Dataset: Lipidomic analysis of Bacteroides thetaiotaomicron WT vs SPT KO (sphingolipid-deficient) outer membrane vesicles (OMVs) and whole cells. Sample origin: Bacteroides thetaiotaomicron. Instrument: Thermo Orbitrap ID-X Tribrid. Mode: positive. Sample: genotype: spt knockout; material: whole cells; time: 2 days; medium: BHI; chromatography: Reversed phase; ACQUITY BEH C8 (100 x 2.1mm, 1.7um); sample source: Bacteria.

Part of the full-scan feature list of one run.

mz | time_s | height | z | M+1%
371.211 | 300 | 5.0e4 | - | -
393.193 | 300 | 4.9e4 | - | -
403.231 | 301 | 1.9e5 | 1 | 15
776.474 | 301 | 9.8e4 | 1 | 57
732.448 | 301 | 8.5e4 | 1 | 46
532.338 | 301 | 6.0e4 | 1 | 34
374.363 | 302 | 1.3e5 | 1 | 28
289.274 | 302 | 5.3e4 | - | -
688.421 | 302 | 5.2e4 | 1 | 48
333.300 | 302 | 1.1e5 | - | -
371.101 | 302 | 1.1e5 | 1 | 19
355.070 | 302 | 8.4e4 | 1 | 32
350.327 | 303 | 4.8e4 | - | -
311.256 | 304 | 1.2e5 | 1 | 20
278.245 | 305 | 2.8e5 | 1 | 17
562.395 | 305 | 5.7e4 | 1 | 26
376.319 | 306 | 7.3e4 | - | -
383.277 | 306 | 1.7e5 | 1 | 21
549.416 | 306 | 1.5e5 | 2 | 62
405.321 | 306 | 8.7e4 | 1 | 23
354.337 | 306 | 7.6e4 | 1 | 22
253.128 | 306 | 2.1e5 | 1 | 12
449.347 | 306 | 2.1e5 | 1 | 20
380.277 | 306 | 1.8e5 | 1 | 23
471.329 | 306 | 1.1e5 | 1 | 18
774.558 | 306 | 1.0e5 | 1 | 49
378.322 | 306 | 9.3e4 | 1 | 29
209.102 | 306 | 5.1e4 | - | -
730.532 | 307 | 2.9e5 | 1 | 35
468.309 | 307 | 2.9e5 | 1 | 23
334.272 | 307 | 7.1e4 | - | -
222.147 | 307 | 5.5e4 | - | -
421.187 | 308 | 9.1e4 | - | -
270.279 | 308 | 1.1e5 | - | -
585.427 | 308 | 6.3e4 | 2 | 58
1080.798 | 308 | 5.7e4 | - | -
350.267 | 309 | 7.7e4 | 1 | 24
616.290 | 309 | 7.3e4 | - | -
617.315 | 309 | 5.8e4 | - | -
366.232 | 309 | 5.0e4 | - | -
